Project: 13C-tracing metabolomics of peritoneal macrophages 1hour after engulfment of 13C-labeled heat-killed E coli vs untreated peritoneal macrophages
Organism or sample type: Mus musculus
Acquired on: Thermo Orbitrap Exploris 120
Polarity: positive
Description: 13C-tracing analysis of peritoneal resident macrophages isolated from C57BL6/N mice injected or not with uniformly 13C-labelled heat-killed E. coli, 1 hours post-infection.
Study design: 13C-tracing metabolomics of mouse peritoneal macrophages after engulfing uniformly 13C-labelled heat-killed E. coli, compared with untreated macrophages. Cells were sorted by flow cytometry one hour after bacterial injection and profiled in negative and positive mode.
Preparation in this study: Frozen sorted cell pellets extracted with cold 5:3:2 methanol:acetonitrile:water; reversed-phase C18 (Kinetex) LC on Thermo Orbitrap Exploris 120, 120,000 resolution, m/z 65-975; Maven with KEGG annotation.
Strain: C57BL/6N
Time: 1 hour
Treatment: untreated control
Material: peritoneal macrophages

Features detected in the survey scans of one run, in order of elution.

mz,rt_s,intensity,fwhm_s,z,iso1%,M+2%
244.191,116,1.0e6,2,1,14,-
393.298,116,9.3e5,10,-,-,-
266.173,116,3.4e5,2,-,-,-
393.740,116,3.2e5,11,2,60,-
389.251,116,2.8e5,2,-,-,-
113.017,116,2.6e5,13,-,-,-
384.296,116,1.6e5,2,-,-,-
290.269,116,1.6e5,2,-,-,-
351.214,116,1.5e5,22,-,-,-
309.652,116,1.2e5,4,-,-,-
401.245,116,1.1e5,10,-,-,-
527.318,116,1.0e5,10,-,-,-
144.138,116,9.4e4,3,-,-,-
362.217,116,9.2e4,2,-,-,-
255.159,116,8.2e4,6,-,-,-
815.487,116,7.9e4,5,-,-,-
249.221,116,7.7e4,2,-,-,-
108.518,116,7.4e4,4,-,-,-
487.341,116,6.1e4,2,-,-,-
99.512,116,9.2e5,11,-,-,-
199.130,116,5.8e5,2,-,-,-
369.264,116,3.3e5,2,1,20,-
151.112,116,3.2e5,2,-,-,-
175.169,116,2.5e5,2,-,-,-
443.241,116,2.4e5,2,-,-,-
186.222,116,2.3e5,2,-,-,-
230.106,116,2.0e5,2,-,-,-
250.619,116,2.0e5,2,-,-,-
141.091,116,1.6e5,4,-,-,-
135.081,116,1.5e5,2,-,-,-
378.242,116,1.3e5,8,-,-,-
158.986,116,1.1e5,16,-,-,-
117.960,116,1.1e5,18,-,-,-
421.772,116,1.0e5,8,2,77,-
402.735,116,7.1e4,6,-,-,-
251.619,116,7.1e4,1,-,-,-
464.313,116,7.0e4,4,-,-,-
83.086,116,5.9e4,2,-,-,-
126.972,116,5.2e4,2,-,-,-
196.017,116,5.0e4,8,-,-,-
422.311,117,7.6e5,2,1,25,-
790.559,117,5.4e5,15,-,-,-
762.528,117,2.3e5,14,-,-,-
339.289,117,1.6e5,4,-,-,-
431.756,117,1.1e5,12,-,-,-
177.148,117,1.1e5,2,-,-,-
157.159,117,1.0e5,1,-,-,-
288.253,117,1.0e5,2,-,-,-
181.122,117,9.6e4,12,-,-,-
421.265,117,9.0e4,6,-,-,-
216.141,117,7.7e4,9,-,-,-
450.343,117,7.3e4,2,-,-,-
498.283,117,6.2e4,2,-,-,-
158.096,117,5.3e4,4,-,-,-
622.408,117,4.9e4,5,-,-,-
130.533,117,4.4e5,15,-,-,-
394.301,117,2.3e5,9,-,-,-
788.544,117,2.1e5,11,-,-,-
288.290,117,2.0e5,3,-,-,-
418.748,117,1.4e5,10,-,-,-
130.522,117,1.4e5,12,-,-,-
141.983,117,1.0e5,13,-,-,-
272.258,117,9.8e4,1,-,-,-
922.600,117,8.9e4,1,-,-,-
478.329,117,7.0e4,2,-,-,-
502.293,117,7.3e5,10,1,28,-
296.146,117,5.8e5,2,2,27,-
184.986,117,4.5e5,17,-,-,-
111.522,117,4.4e5,13,-,-,-
512.394,117,2.4e5,2,-,-,-
304.285,117,1.9e5,2,-,-,-
200.237,117,1.3e5,2,-,-,-
599.319,117,1.0e5,3,-,-,-
369.225,117,1.0e5,16,-,-,-
652.382,117,9.6e4,14,-,-,-
185.154,117,8.9e4,2,-,-,-
510.391,117,8.9e4,6,-,-,-
183.102,117,8.7e4,6,-,-,-
415.261,117,8.7e4,8,-,-,-
279.157,117,7.6e4,2,-,-,-
414.253,117,7.5e4,4,-,-,-
527.297,117,7.3e4,4,-,-,-
388.306,117,7.2e4,1,-,-,-
239.164,117,6.5e4,6,-,-,-
267.194,117,5.8e4,2,-,-,-
550.387,117,5.1e4,3,-,-,-
518.322,117,1.2e6,2,1,29,-
316.660,117,2.3e5,1,-,-,-
245.211,117,2.3e5,5,-,-,-
344.280,117,1.4e5,1,-,-,-
100.014,117,6.7e4,4,-,-,-
530.324,117,6.5e4,1,-,-,-
167.143,117,5.9e4,2,-,-,-
760.642,117,5.3e4,1,-,-,-
131.534,118,6.2e5,11,-,-,-
263.125,118,1.1e5,4,-,-,-
789.547,118,1.0e5,11,-,-,-
244.264,118,1.0e5,4,-,-,-
887.565,118,9.5e4,10,-,-,-
293.211,118,8.9e4,13,-,-,-
394.338,118,8.2e4,2,-,-,-
277.141,118,8.1e4,2,-,-,-
141.127,118,7.9e4,2,-,-,-
227.201,118,4.1e5,3,1,20,-
705.583,118,3.7e5,12,-,-,-
398.842,118,2.6e5,8,-,-,-
186.131,118,2.6e5,9,-,-,-
791.563,118,2.5e5,13,-,-,-
836.544,118,2.4e5,26,-,-,-
213.110,118,2.2e5,2,-,-,-
214.253,118,1.8e5,2,-,-,-
197.154,118,1.8e5,6,-,-,-
184.073,118,1.5e5,12,-,-,-
408.258,118,1.5e5,11,-,-,-
508.340,118,1.1e5,5,-,-,-
407.250,118,9.4e4,15,-,-,-
197.116,118,9.3e4,6,-,-,-
729.591,118,8.0e4,9,-,-,-
132.035,118,7.2e4,11,-,-,-
179.143,118,6.4e4,3,-,-,-
179.107,118,5.9e4,5,-,-,-
628.539,118,5.8e4,3,-,-,-
336.780,118,5.5e4,5,-,-,-
258.170,118,5.1e4,2,-,-,-
371.316,118,9.9e5,9,1,23,-
702.563,118,3.8e5,12,-,-,-
186.981,118,2.0e5,14,-,-,-
400.764,118,1.6e5,10,-,-,-
215.164,118,1.4e5,5,-,-,-
583.325,118,9.2e4,4,-,-,-
393.330,118,7.5e4,3,-,-,-
225.149,118,6.3e4,1,-,-,-
237.147,118,5.3e4,5,-,-,-
90.507,118,3.2e5,14,-,-,-
228.269,118,2.1e5,2,-,-,-
214.180,118,2.1e5,2,-,-,-
352.793,118,2.0e5,9,-,-,-
91.505,118,1.4e5,9,-,-,-
193.120,118,1.3e5,2,-,-,-
153.127,118,1.1e5,8,-,-,-
763.531,118,1.0e5,15,-,-,-
120.026,118,8.8e4,7,-,-,-
298.274,118,8.8e4,2,-,-,-
153.091,118,7.1e4,2,-,-,-
391.333,118,6.8e4,2,-,-,-
601.335,118,6.8e4,3,-,-,-
366.307,118,6.8e4,2,-,-,-
140.996,118,6.3e4,2,-,-,-
435.307,118,6.0e4,3,-,-,-
209.154,119,3.0e5,2,-,-,-
124.087,119,3.0e5,2,-,-,-
407.756,119,2.6e5,12,-,-,-
101.071,119,2.4e5,3,-,-,-
447.293,119,2.1e5,2,-,-,-
442.337,119,2.0e5,2,-,-,-
115.050,119,1.6e5,3,-,-,-
140.082,119,1.5e5,2,-,-,-
838.559,119,1.4e5,18,-,-,-
351.283,119,1.2e5,8,-,-,-
678.471,119,1.2e5,4,-,-,-
357.803,119,1.1e5,8,-,-,-
316.285,119,9.4e4,3,-,-,-
419.249,119,9.1e4,9,-,-,-
112.518,119,9.0e4,9,-,-,-
246.152,119,8.9e4,2,-,-,-
346.259,119,8.3e4,11,-,-,-
256.263,119,6.8e4,88,-,-,-
227.164,119,5.4e5,2,-,-,-
163.112,119,4.7e5,2,1,14,-
365.277,119,4.4e5,2,1,19,-
398.340,119,3.9e5,11,-,-,-
110.071,119,3.9e5,2,-,-,-
139.988,119,2.4e5,14,-,-,-
451.194,119,1.7e5,2,-,-,-
90.008,119,1.7e5,4,-,-,-
240.232,119,1.6e5,2,-,-,-
837.548,119,1.4e5,18,-,-,-
446.238,119,1.3e5,3,-,-,-
425.311,119,9.5e4,1,-,-,-
74.060,119,8.6e4,4,-,-,-
114.017,119,8.2e4,6,-,-,-
173.154,119,7.4e4,2,-,-,-
717.591,119,6.9e4,8,-,-,-
113.071,119,3.2e5,2,-,-,-
277.128,119,2.8e5,2,-,-,-
207.018,119,1.8e5,11,-,-,-
235.130,119,1.5e5,2,-,-,-
339.178,119,1.2e5,1,-,-,-
195.138,119,1.2e5,8,-,-,-
213.149,119,1.1e5,2,-,-,-
317.196,119,9.7e4,1,-,-,-
814.559,119,9.3e4,10,-,-,-
157.050,119,7.4e4,1,-,-,-
432.258,119,6.6e4,8,-,-,-
622.408,119,6.2e4,4,-,-,-
839.636,119,6.0e4,1,-,-,-
349.199,119,5.7e4,3,-,-,-
299.110,120,9.2e5,2,1,11,-
302.305,120,4.3e5,1,1,19,-
342.278,120,3.9e5,8,-,-,-
